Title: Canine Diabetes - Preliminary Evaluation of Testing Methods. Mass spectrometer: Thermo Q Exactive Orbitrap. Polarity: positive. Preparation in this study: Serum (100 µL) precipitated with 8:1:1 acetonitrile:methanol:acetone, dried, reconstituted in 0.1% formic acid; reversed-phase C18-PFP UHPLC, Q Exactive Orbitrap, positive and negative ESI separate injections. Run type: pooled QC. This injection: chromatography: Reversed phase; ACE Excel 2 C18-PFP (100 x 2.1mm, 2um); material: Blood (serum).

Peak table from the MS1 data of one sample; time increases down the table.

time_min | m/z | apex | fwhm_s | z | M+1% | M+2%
7.05 | 239.148 | 1.2e6 | 2 | 1 | 11 | -
7.05 | 261.130 | 1.1e6 | 2 | 1 | 11 | 2
7.05 | 256.175 | 9.2e5 | 2 | 1 | 11 | -
7.05 | 284.206 | 4.0e5 | 2 | 1 | 13 | -
7.06 | 182.081 | 3.5e5 | 2 | 1 | 9 | -
7.06 | 220.117 | 8.8e5 | 2 | 1 | 13 | -
7.06 | 225.073 | 6.3e5 | 2 | 1 | 10 | -
7.06 | 150.541 | 4.6e5 | 4 | 2 | 10 | -
7.07 | 185.080 | 1.6e6 | 4 | 1 | 9 | -
7.07 | 162.049 | 9.8e5 | 2 | 2 | 14 | -
7.07 | 167.070 | 8.6e5 | 2 | 1 | 10 | -
7.07 | 203.091 | 7.7e5 | 2 | 1 | 11 | -
7.07 | 139.075 | 4.9e5 | 2 | - | - | -
7.07 | 141.536 | 3.0e5 | 4 | - | - | -
7.07 | 171.112 | 9.9e5 | 2 | 1 | 8 | -
7.07 | 154.086 | 4.9e5 | 2 | 1 | 10 | -
7.08 | 126.091 | 4.2e5 | 2 | 1 | 9 | -
7.08 | 113.060 | 8.7e5 | 3 | 1 | 5 | -
7.08 | 126.039 | 3.2e5 | 2 | - | - | -
7.09 | 89.507 | 9.3e5 | 13 | - | - | -
7.09 | 160.096 | 1.5e6 | 2 | 1 | 9 | -
7.09 | 140.552 | 3.1e5 | 2 | - | - | -
7.10 | 142.086 | 2.8e5 | 2 | 1 | 8 | -
7.11 | 231.120 | 8.1e5 | 2 | 1 | 10 | -
7.11 | 209.138 | 6.2e5 | 2 | 1 | 11 | -
7.11 | 82.022 | 4.0e5 | 9 | - | - | -
7.11 | 201.109 | 3.9e5 | 2 | 1 | 8 | -
7.11 | 214.089 | 2.8e5 | 2 | 1 | 15 | -
7.12 | 158.117 | 4.6e5 | 2 | 1 | 8 | -
7.13 | 225.073 | 8.7e5 | 2 | 1 | 10 | -
7.13 | 139.075 | 8.1e5 | 2 | 1 | 8 | -
7.13 | 141.536 | 5.2e5 | 2 | - | - | -
7.13 | 230.138 | 3.5e5 | 2 | 1 | 13 | -
7.13 | 162.049 | 1.6e6 | 2 | 2 | 15 | -
7.13 | 220.117 | 1.4e6 | 2 | 1 | 10 | -
7.13 | 167.070 | 1.4e6 | 2 | 1 | 10 | -
7.13 | 150.541 | 6.2e5 | 2 | 2 | 12 | -
7.13 | 203.091 | 5.5e5 | 2 | 1 | 8 | -
7.13 | 399.234 | 2.9e5 | 2 | 1 | 21 | -
7.15 | 261.144 | 3.4e5 | 2 | 1 | 14 | -
7.17 | 255.133 | 2.8e5 | 2 | 1 | 12 | -
7.17 | 275.109 | 2.7e5 | 2 | 1 | 12 | -
7.18 | 70.012 | 1.2e6 | 84 | - | - | -
7.19 | 231.170 | 5.6e5 | 2 | 1 | 12 | -
7.19 | 196.060 | 4.9e5 | 2 | - | - | -
7.19 | 121.028 | 3.9e5 | 2 | 1 | 8 | -
7.19 | 89.507 | 9.6e5 | 7 | - | - | -
7.19 | 92.522 | 5.6e5 | 84 | - | - | -
7.21 | 267.170 | 3.2e5 | 2 | 1 | 18 | -
7.22 | 197.066 | 7.4e5 | 2 | 1 | 6 | -
7.22 | 351.524 | 2.6e5 | 2 | 3 | 64 | -
7.22 | 201.109 | 2.4e5 | 2 | - | - | -
7.23 | 91.027 | 1.4e6 | 214 | - | - | -
7.23 | 181.083 | 2.4e5 | 2 | - | - | -
7.24 | 100.029 | 3.3e5 | 82 | - | - | -
7.24 | 97.514 | 3.2e5 | 94 | - | - | -
7.26 | 196.096 | 3.1e5 | 2 | 1 | 10 | -
7.26 | 139.075 | 5.9e5 | 2 | 1 | 8 | -
7.26 | 192.068 | 5.1e5 | 2 | - | - | -
7.28 | 173.030 | 5.2e5 | 185 | - | - | -
7.28 | 91.024 | 2.8e5 | 83 | - | - | -
7.28 | 158.117 | 1.9e6 | 2 | 1 | 10 | -
7.30 | 89.507 | 1.0e6 | 5 | - | - | -
7.30 | 191.127 | 6.5e5 | 2 | 1 | 7 | -
7.30 | 173.117 | 6.1e5 | 2 | 1 | 10 | -
7.30 | 141.091 | 5.3e5 | 2 | 1 | 8 | -
7.30 | 155.106 | 5.2e5 | 2 | 1 | 9 | -
7.30 | 82.022 | 4.1e5 | 10 | - | - | -
7.30 | 156.067 | 2.5e5 | 2 | 2 | 14 | -
7.30 | 181.083 | 9.8e5 | 2 | 1 | 6 | -
7.30 | 159.101 | 3.4e5 | 2 | 1 | 13 | -
7.31 | 127.039 | 2.7e5 | 2 | - | - | -
7.31 | 89.507 | 1.0e6 | 2 | - | - | -
7.31 | 276.135 | 3.6e5 | 2 | 1 | 17 | 34
7.32 | 300.201 | 1.6e6 | 2 | 1 | 13 | -
7.32 | 283.174 | 6.0e5 | 2 | 1 | 16 | -
7.32 | 305.156 | 8.0e5 | 2 | 1 | 14 | -
7.32 | 153.127 | 7.1e5 | 2 | 1 | 10 | -
7.32 | 155.077 | 3.1e5 | 2 | 2 | 18 | -
7.33 | 261.144 | 1.9e6 | 2 | 1 | 12 | 1
7.34 | 253.117 | 2.7e5 | 2 | 1 | 15 | -
7.34 | 192.138 | 5.7e5 | 3 | 1 | 15 | -
7.36 | 191.127 | 9.8e5 | 2 | 1 | 10 | -
7.36 | 173.117 | 7.1e5 | 2 | 1 | 9 | -
7.36 | 155.106 | 5.6e5 | 2 | 1 | 9 | -
7.36 | 233.095 | 4.1e5 | 11 | - | - | -
7.36 | 203.053 | 1.1e6 | 2 | 1 | 6 | -
7.36 | 254.136 | 7.2e5 | 1 | 1 | 11 | -
7.36 | 213.109 | 3.5e5 | 1 | - | - | -
7.36 | 151.040 | 3.0e5 | 2 | 2 | 13 | -
7.37 | 171.553 | 1.4e6 | 2 | 2 | 15 | -
7.37 | 182.069 | 5.1e5 | 2 | - | - | -
7.37 | 160.045 | 4.1e5 | 2 | - | - | -
7.37 | 302.195 | 2.4e5 | 2 | - | - | -
7.38 | 236.128 | 2.8e5 | 2 | 1 | 16 | -
7.40 | 99.014 | 3.0e5 | 35 | - | - | -
7.40 | 194.117 | 3.0e5 | 2 | 1 | 15 | -
7.41 | 89.507 | 1.0e6 | 5 | - | - | -
7.41 | 253.164 | 3.6e5 | 2 | 1 | 17 | -
7.41 | 275.146 | 3.6e5 | 2 | 1 | 11 | -
7.41 | 270.190 | 3.1e5 | 2 | 1 | 13 | -
7.42 | 121.028 | 2.8e5 | 2 | - | - | -
7.42 | 196.060 | 7.7e5 | 2 | 1 | 10 | -
7.43 | 197.128 | 4.8e5 | 2 | 1 | 12 | -
7.43 | 202.086 | 3.5e5 | 2 | - | - | -
7.44 | 113.096 | 1.3e6 | 2 | 1 | 8 | -
7.44 | 239.088 | 6.3e5 | 2 | 1 | 12 | -
7.44 | 217.107 | 5.2e5 | 2 | 1 | 10 | -
7.44 | 148.544 | 3.9e5 | 2 | - | - | -
7.44 | 234.133 | 3.0e5 | 2 | 1 | 12 | -
7.44 | 169.057 | 2.8e5 | 2 | 2 | 19 | -
7.44 | 262.164 | 2.6e5 | 2 | 1 | 15 | -
7.44 | 159.101 | 6.0e5 | 2 | 1 | 9 | -
7.44 | 314.180 | 3.4e5 | 2 | 1 | 13 | -
7.44 | 319.135 | 2.8e5 | 2 | 1 | 12 | -
7.44 | 140.054 | 2.6e5 | 2 | - | - | -
7.46 | 223.107 | 6.1e5 | 2 | 1 | 12 | -
7.46 | 191.127 | 2.7e5 | 2 | - | - | -
7.46 | 231.170 | 1.3e6 | 2 | 1 | 12 | -
7.46 | 181.060 | 5.3e5 | 2 | 1 | 8 | -
7.46 | 152.070 | 3.4e5 | 2 | 1 | 9 | -
7.46 | 136.112 | 2.6e5 | 3 | 1 | 11 | -
7.46 | 209.128 | 1.1e6 | 2 | 1 | 11 | -
7.47 | 144.541 | 1.2e6 | 2 | - | - | -
7.47 | 135.536 | 8.1e5 | 2 | - | - | -
7.47 | 140.528 | 2.5e5 | 2 | - | - | -
7.47 | 242.138 | 2.5e5 | 2 | 1 | 17 | -
7.47 | 276.180 | 2.4e5 | 2 | - | - | -
7.47 | 152.036 | 8.8e5 | 2 | 2 | 16 | -
7.47 | 115.039 | 6.7e5 | 2 | 1 | 7 | -
7.47 | 270.064 | 2.5e5 | 2 | - | - | -
7.47 | 160.133 | 5.4e5 | 2 | 1 | 10 | -
7.50 | 239.088 | 1.5e6 | 1 | 1 | 13 | -
7.50 | 199.096 | 4.5e5 | 2 | - | - | -
7.50 | 217.107 | 3.0e5 | 2 | - | - | -
7.50 | 151.549 | 1.9e6 | 2 | 2 | 12 | -
7.50 | 123.080 | 1.7e6 | 2 | 1 | 6 | -
7.50 | 154.052 | 1.1e6 | 2 | 2 | 15 | -
7.50 | 224.080 | 7.5e5 | 1 | 2 | 23 | -
7.50 | 134.555 | 2.4e5 | 2 | - | - | -
7.50 | 284.080 | 4.7e5 | 2 | 1 | 13 | -
7.50 | 143.045 | 4.2e5 | 2 | - | - | -
7.51 | 131.106 | 2.6e5 | 9 | 1 | 10 | -
7.51 | 149.117 | 1.6e6 | 10 | - | - | -
7.51 | 229.118 | 2.5e5 | 2 | - | - | -
7.51 | 194.175 | 2.3e5 | 10 | - | - | -
7.52 | 156.102 | 5.3e5 | 2 | 1 | 8 | -
7.52 | 244.662 | 4.0e5 | 2 | 2 | 23 | -
7.52 | 191.127 | 3.2e5 | 3 | 1 | 7 | -
7.52 | 179.581 | 3.0e5 | 2 | 2 | 20 | -
7.52 | 173.117 | 2.6e5 | 3 | - | - | -
7.52 | 89.507 | 1.1e6 | 5 | - | - | -
7.52 | 349.182 | 7.7e5 | 2 | 1 | 16 | -
7.52 | 327.200 | 5.4e5 | 2 | 1 | 19 | -
7.52 | 245.135 | 4.7e5 | 2 | 1 | 12 | -
7.53 | 223.153 | 3.4e5 | 2 | 1 | 12 | -
7.53 | 153.091 | 3.6e5 | 2 | 1 | 10 | -
7.53 | 141.091 | 8.8e5 | 2 | 1 | 8 | -
7.53 | 159.101 | 4.5e5 | 2 | 1 | 10 | -
7.53 | 140.054 | 2.4e5 | 2 | - | - | -
7.54 | 216.122 | 1.1e6 | 3 | 1 | 11 | -
7.54 | 245.112 | 3.6e5 | 3 | 1 | 11 | -
7.54 | 153.044 | 1.8e6 | 2 | 2 | 14 | -
7.54 | 149.059 | 5.8e5 | 2 | 1 | 10 | -
7.54 | 167.070 | 3.1e5 | 2 | - | - | -
7.54 | 121.065 | 2.9e5 | 2 | - | - | -
7.54 | 214.107 | 2.3e5 | 3 | - | - | -
7.55 | 203.091 | 9.0e5 | 2 | 1 | 10 | -
7.55 | 391.135 | 7.2e5 | 2 | 1 | 21 | -
7.55 | 141.536 | 4.3e5 | 2 | - | - | -
7.55 | 161.030 | 3.1e5 | 2 | 2 | 15 | -
7.55 | 226.107 | 2.7e5 | 2 | 1 | 13 | -
7.55 | 89.507 | 1.1e6 | 2 | - | - | -
7.57 | 146.060 | 4.8e5 | 2 | - | - | -
7.58 | 199.096 | 3.5e5 | 2 | - | - | -
7.58 | 224.091 | 3.2e5 | 2 | 1 | 12 | -
7.58 | 89.507 | 1.1e6 | 3 | - | - | -
7.59 | 156.049 | 1.5e6 | 2 | 2 | 12 | -
7.59 | 144.541 | 5.4e5 | 2 | - | - | -
7.59 | 213.073 | 5.3e5 | 2 | 1 | 9 | -
7.59 | 115.075 | 4.6e5 | 3 | 1 | 8 | -
7.59 | 115.039 | 4.5e5 | 2 | - | - | -
7.59 | 135.536 | 4.4e5 | 2 | - | - | -
7.59 | 190.107 | 3.1e5 | 2 | - | - | -
7.59 | 129.055 | 2.9e5 | 2 | - | - | -
7.60 | 157.086 | 1.1e6 | 2 | 1 | 10 | -
7.60 | 179.067 | 8.3e5 | 2 | 1 | 7 | -
7.60 | 174.112 | 6.9e5 | 2 | 1 | 9 | -
7.60 | 202.143 | 4.1e5 | 2 | 1 | 13 | -
7.60 | 139.075 | 2.7e5 | 3 | - | - | -
7.60 | 82.022 | 5.2e5 | 19 | - | - | -
7.60 | 245.135 | 2.3e5 | 2 | - | - | -
7.61 | 140.068 | 1.8e6 | 3 | 1 | 6 | -
7.61 | 129.091 | 9.3e5 | 2 | - | - | -
7.61 | 84.064 | 5.0e5 | 1 | - | - | -
7.62 | 113.035 | 3.2e5 | 4 | - | - | -
7.62 | 74.023 | 2.8e5 | 1 | - | - | -
7.62 | 261.122 | 2.5e5 | 2 | - | - | -
7.62 | 168.016 | 3.1e5 | 128 | - | - | -
7.62 | 142.539 | 3.6e5 | 2 | - | - | -
7.63 | 230.097 | 1.3e6 | 2 | 1 | 16 | -
7.63 | 190.084 | 5.3e5 | 2 | - | - | -
7.63 | 162.110 | 5.3e5 | 2 | - | - | -
7.63 | 224.070 | 3.7e5 | 2 | - | - | -
7.63 | 314.216 | 2.8e5 | 2 | - | - | -
7.63 | 207.109 | 1.7e6 | 2 | - | - | -
7.63 | 132.081 | 1.7e6 | 2 | 1 | 13 | -
7.63 | 412.205 | 1.2e6 | 1 | 1 | 35 | -
7.63 | 289.049 | 1.2e6 | 2 | 1 | 13 | -
7.63 | 117.056 | 1.1e6 | 2 | 1 | 8 | -
7.63 | 144.081 | 9.7e5 | 2 | 1 | 15 | -
7.63 | 118.065 | 9.6e5 | 2 | - | - | -
7.63 | 74.023 | 7.4e5 | 2 | - | - | -
7.63 | 143.072 | 6.4e5 | 2 | 1 | 14 | -
7.63 | 243.053 | 6.1e5 | 2 | - | - | -
7.63 | 134.093 | 3.4e5 | 2 | - | - | -
7.63 | 205.404 | 3.2e5 | 2 | - | - | -
7.63 | 292.067 | 2.8e5 | 2 | - | - | -
7.63 | 392.188 | 8.4e5 | 2 | 1 | 29 | -
7.63 | 115.053 | 4.2e5 | 2 | - | - | -
7.63 | 170.060 | 4.1e5 | 2 | - | - | -
7.63 | 151.544 | 4.0e5 | 2 | 2 | 17 | -
7.63 | 249.060 | 2.6e5 | 2 | - | - | -
7.63 | 163.094 | 2.4e5 | 2 | - | - | -
7.63 | 160.075 | 1.3e6 | 2 | 1 | 18 | -
7.63 | 163.052 | 1.0e6 | 2 | 2 | 13 | -
7.63 | 111.541 | 8.2e5 | 4 | - | - | -
7.63 | 221.092 | 4.5e5 | 2 | - | - | -
7.63 | 447.132 | 2.8e5 | 2 | 1 | 24 | -
7.64 | 84.064 | 8.1e5 | 2 | - | - | -
7.64 | 220.116 | 3.2e5 | 2 | - | - | -
7.64 | 88.023 | 2.6e5 | 6 | - | - | -
7.64 | 217.096 | 1.4e6 | 2 | 1 | 16 | -
7.64 | 358.206 | 4.5e5 | 2 | 1 | 21 | -
7.64 | 363.162 | 3.2e5 | 2 | - | - | -
7.64 | 153.044 | 8.2e5 | 2 | 2 | 17 | -
7.64 | 223.036 | 8.0e5 | 2 | - | - | -
7.64 | 149.060 | 2.9e5 | 2 | - | - | -
7.65 | 215.125 | 3.7e5 | 7 | - | - | -
7.65 | 84.959 | 2.5e5 | 45 | - | - | -
7.65 | 216.122 | 4.2e5 | 2 | 1 | 11 | -
7.66 | 70.012 | 1.2e6 | 46 | - | - | -
7.66 | 89.507 | 1.1e6 | 2 | - | - | -
7.67 | 245.185 | 2.5e5 | 2 | 1 | 12 | -
7.68 | 124.076 | 5.9e5 | 2 | 1 | 7 | -
7.68 | 167.557 | 1.2e6 | 2 | - | - | -
7.68 | 109.065 | 8.2e5 | 2 | 1 | 7 | -
7.68 | 252.054 | 8.1e5 | 2 | 1 | 9 | -
7.68 | 111.044 | 6.1e5 | 2 | 1 | 8 | -
7.68 | 144.541 | 2.9e5 | 2 | - | - | -
7.69 | 135.536 | 1.5e6 | 2 | 1 | 1 | 2
7.69 | 147.546 | 1.2e6 | 2 | - | - | -
7.69 | 127.075 | 1.2e6 | 2 | 1 | 7 | -
7.69 | 192.054 | 1.2e6 | 1 | 2 | 22 | -
7.69 | 268.026 | 4.6e5 | 2 | 1 | 14 | 10
7.69 | 212.567 | 4.0e5 | 1 | 2 | 18 | -
7.69 | 204.123 | 2.8e5 | 2 | - | - | -
7.69 | 211.036 | 2.6e5 | 2 | - | - | -
7.69 | 126.531 | 6.6e5 | 2 | - | - | -
7.69 | 156.049 | 5.4e5 | 2 | 2 | 13 | -
7.69 | 264.142 | 3.3e5 | 2 | 1 | 18 | -
7.69 | 261.123 | 5.4e5 | 2 | 1 | 17 | -
7.70 | 393.208 | 5.7e5 | 2 | 1 | 21 | -
7.70 | 371.227 | 4.5e5 | 2 | 1 | 19 | -
7.70 | 89.507 | 1.1e6 | 2 | - | - | -
7.72 | 79.018 | 5.0e5 | 8 | - | - | -
7.73 | 303.191 | 7.8e5 | 2 | 1 | 14 | -
7.73 | 88.076 | 2.4e5 | 46 | - | - | -
7.74 | 174.112 | 5.4e5 | 2 | 1 | 10 | -
7.74 | 111.117 | 3.5e5 | 2 | 1 | 10 | -
7.74 | 171.101 | 1.6e6 | 2 | 1 | 10 | -
7.74 | 153.091 | 2.8e5 | 2 | - | - | -
7.74 | 82.022 | 5.4e5 | 5 | - | - | -
7.74 | 229.094 | 4.2e5 | 2 | 1 | 11 | -
7.74 | 155.059 | 3.5e5 | 2 | 2 | 19 | -
7.75 | 295.128 | 7.4e5 | 2 | 1 | 15 | -
7.75 | 199.987 | 6.7e5 | 165 | - | - | -
7.75 | 92.522 | 5.5e5 | 29 | - | - | -
7.75 | 155.106 | 3.4e5 | 2 | 1 | 11 | -
7.75 | 191.127 | 2.8e5 | 2 | 1 | 11 | -
7.75 | 156.067 | 2.5e5 | 2 | - | - | -
7.75 | 173.117 | 2.4e5 | 2 | 1 | 11 | -
7.76 | 97.991 | 5.1e5 | 178 | - | - | -
7.76 | 89.507 | 1.2e6 | 5 | - | - | -
7.76 | 289.161 | 3.4e5 | 2 | 1 | 13 | -
7.76 | 111.080 | 2.8e5 | 3 | - | - | -
7.76 | 129.091 | 1.8e6 | 2 | 1 | 7 | -
7.76 | 145.562 | 3.3e5 | 2 | - | - | -
7.76 | 267.180 | 3.1e5 | 2 | 1 | 17 | -
7.76 | 134.054 | 2.5e5 | 3 | - | - | -
7.77 | 138.091 | 1.6e6 | 3 | 1 | 9 | -
7.77 | 372.185 | 2.9e5 | 2 | 1 | 17 | -
7.78 | 82.022 | 4.8e5 | 1 | - | - | -
7.78 | 115.075 | 8.5e5 | 3 | 1 | 7 | -
7.78 | 102.006 | 2.4e5 | 10 | - | - | -
7.79 | 178.062 | 4.6e5 | 2 | 2 | 15 | -
7.80 | 217.107 | 1.3e6 | 2 | 1 | 12 | -
7.80 | 228.063 | 9.3e5 | 2 | 1 | 13 | -
7.80 | 157.549 | 2.8e5 | 2 | 2 | 12 | -
7.80 | 158.096 | 5.9e5 | 3 | - | - | -
7.80 | 82.022 | 5.4e5 | 4 | - | - | -
7.80 | 146.060 | 4.6e5 | 2 | 1 | 13 | -
7.81 | 130.159 | 1.3e6 | 3 | 1 | 9 | -
7.82 | 402.233 | 4.3e5 | 2 | 1 | 19 | -
7.83 | 89.507 | 1.2e6 | 5 | - | - | -
7.84 | 156.102 | 8.0e5 | 2 | 1 | 8 | -
7.84 | 244.154 | 5.7e5 | 2 | 1 | 13 | -
7.84 | 155.070 | 4.5e5 | 2 | 1 | 9 | -
7.84 | 79.018 | 4.3e5 | 2 | - | - | -
7.84 | 161.081 | 3.7e5 | 2 | 1 | 8 | -
7.84 | 415.253 | 3.2e5 | 2 | 1 | 21 | -
7.85 | 143.070 | 1.2e6 | 2 | 1 | 8 | -
7.85 | 125.060 | 6.3e5 | 2 | 1 | 7 | -
7.85 | 161.557 | 6.3e5 | 2 | 2 | 13 | -
7.85 | 141.546 | 4.5e5 | 2 | - | - | -
7.85 | 129.536 | 4.5e5 | 2 | - | - | -
7.85 | 437.235 | 4.2e5 | 2 | 1 | 21 | -
7.85 | 243.133 | 3.8e5 | 2 | 1 | 11 | -
7.85 | 240.054 | 3.7e5 | 2 | 1 | 11 | -
7.86 | 267.119 | 2.3e5 | 2 | - | - | -
7.86 | 82.022 | 4.7e5 | 1 | - | - | -
7.86 | 98.984 | 2.5e5 | 122 | - | - | -
7.87 | 209.078 | 2.3e5 | 2 | - | - | -
7.87 | 155.106 | 5.0e5 | 2 | 1 | 9 | -
7.87 | 173.117 | 7.6e5 | 2 | 1 | 11 | -
7.87 | 218.175 | 4.4e5 | 2 | 1 | 13 | -
7.88 | 180.070 | 1.0e6 | 2 | 2 | 16 | -
7.88 | 79.018 | 5.6e5 | 1 | - | - | -
7.88 | 379.202 | 4.5e5 | 2 | 2 | 45 | -
7.88 | 151.035 | 2.9e5 | 55 | - | - | -
7.88 | 199.073 | 2.7e5 | 2 | 2 | 17 | -
7.89 | 167.052 | 8.2e5 | 2 | 2 | 11 | -
7.89 | 158.047 | 5.0e5 | 2 | 2 | 14 | -
7.89 | 248.148 | 1.4e6 | 1 | 1 | 10 | -
7.89 | 276.180 | 1.1e6 | 1 | 1 | 15 | -
7.89 | 79.018 | 5.0e5 | 7 | - | - | -
7.89 | 167.059 | 3.8e5 | 2 | 2 | 15 | -
7.89 | 164.557 | 3.7e5 | 1 | - | - | -
7.90 | 155.551 | 1.4e6 | 2 | 2 | 15 | -
7.90 | 176.065 | 7.8e5 | 2 | 2 | 20 | -
7.90 | 177.091 | 4.4e5 | 2 | 1 | 11 | -
7.90 | 89.507 | 1.2e6 | 2 | - | - | -
7.91 | 82.022 | 5.3e5 | 6 | - | - | -
7.92 | 245.185 | 1.3e6 | 2 | 1 | 14 | -
7.92 | 268.154 | 1.3e6 | 2 | 1 | 15 | -
7.93 | 196.039 | 1.2e6 | 2 | 1 | 6 | -
7.93 | 216.138 | 9.1e5 | 2 | 1 | 18 | -
7.93 | 159.541 | 7.1e5 | 2 | 2 | 16 | -
7.93 | 219.552 | 4.7e5 | 1 | 2 | 20 | -
7.93 | 259.038 | 3.4e5 | 2 | 1 | 12 | -
7.93 | 118.065 | 3.1e5 | 2 | 1 | 9 | -
7.93 | 155.012 | 3.0e5 | 2 | - | - | -
7.93 | 208.133 | 2.6e5 | 2 | 1 | 15 | -
7.93 | 171.049 | 1.3e6 | 2 | 2 | 19 | -
7.93 | 162.055 | 2.4e5 | 2 | - | - | -
7.93 | 89.507 | 1.1e6 | 3 | - | - | -
7.93 | 381.115 | 2.4e5 | 2 | 1 | 22 | -
7.94 | 416.212 | 2.5e5 | 2 | 1 | 18 | -
7.94 | 241.565 | 3.3e5 | 1 | 2 | 28 | -
7.95 | 287.099 | 1.5e6 | 2 | 1 | 14 | -
7.95 | 180.535 | 3.4e5 | 2 | 2 | 17 | -
7.95 | 337.088 | 3.2e5 | 4 | 1 | 16 | -
7.95 | 172.549 | 1.8e6 | 2 | 2 | 18 | -
7.95 | 181.554 | 7.6e5 | 2 | 2 | 17 | -
7.95 | 130.050 | 4.4e5 | 2 | - | - | -
7.95 | 328.232 | 2.6e5 | 3 | 1 | 19 | -
7.96 | 155.070 | 6.1e5 | 2 | 1 | 9 | -
7.96 | 239.088 | 2.5e5 | 2 | - | - | -
7.96 | 219.122 | 4.2e5 | 2 | 1 | 14 | -
7.96 | 446.259 | 3.1e5 | 2 | 1 | 23 | -
7.96 | 192.105 | 3.1e5 | 2 | 1 | 9 | -
7.96 | 183.101 | 2.6e5 | 3 | 1 | 11 | -
7.96 | 149.551 | 2.4e5 | 2 | - | - | -
7.96 | 201.112 | 8.0e5 | 2 | 1 | 12 | -
7.96 | 114.128 | 6.3e5 | 2 | 1 | 9 | -
7.96 | 515.262 | 5.8e5 | 1 | 1 | 29 | -
7.97 | 188.070 | 6.3e5 | 2 | 1 | 12 | -
7.97 | 476.306 | 1.4e6 | 2 | 1 | 23 | 4
7.97 | 142.544 | 1.2e6 | 2 | - | - | -
7.97 | 129.054 | 6.0e5 | 2 | 1 | 9 | -
7.97 | 111.043 | 3.5e5 | 2 | - | - | -
7.97 | 222.133 | 3.5e5 | 2 | - | - | -
7.97 | 285.099 | 3.1e5 | 3 | 1 | 20 | -
7.97 | 481.261 | 2.9e5 | 2 | 1 | 26 | -
7.97 | 101.060 | 2.6e5 | 3 | - | - | -
7.97 | 459.279 | 2.5e5 | 2 | 1 | 25 | -
7.98 | 151.549 | 1.6e6 | 2 | 2 | 9 | -
7.98 | 224.080 | 3.4e5 | 1 | 2 | 22 | -
7.98 | 284.079 | 2.6e5 | 2 | 1 | 13 | -
7.99 | 246.169 | 1.5e6 | 3 | - | - | -
7.99 | 213.112 | 4.0e5 | 2 | 1 | 12 | -
7.99 | 250.064 | 4.5e5 | 2 | 1 | 15 | -
8.00 | 171.992 | 6.1e5 | 194 | - | - | -
8.00 | 99.014 | 2.7e5 | 7 | - | - | -
8.00 | 139.075 | 7.9e5 | 2 | 1 | 9 | -
8.01 | 265.154 | 2.5e5 | 2 | 1 | 17 | -
8.02 | 82.537 | 4.7e5 | 11 | - | - | -
8.02 | 155.117 | 4.1e5 | 2 | 1 | 9 | -
8.02 | 79.018 | 3.9e5 | 2 | - | - | -
8.02 | 89.507 | 1.2e6 | 4 | - | - | -
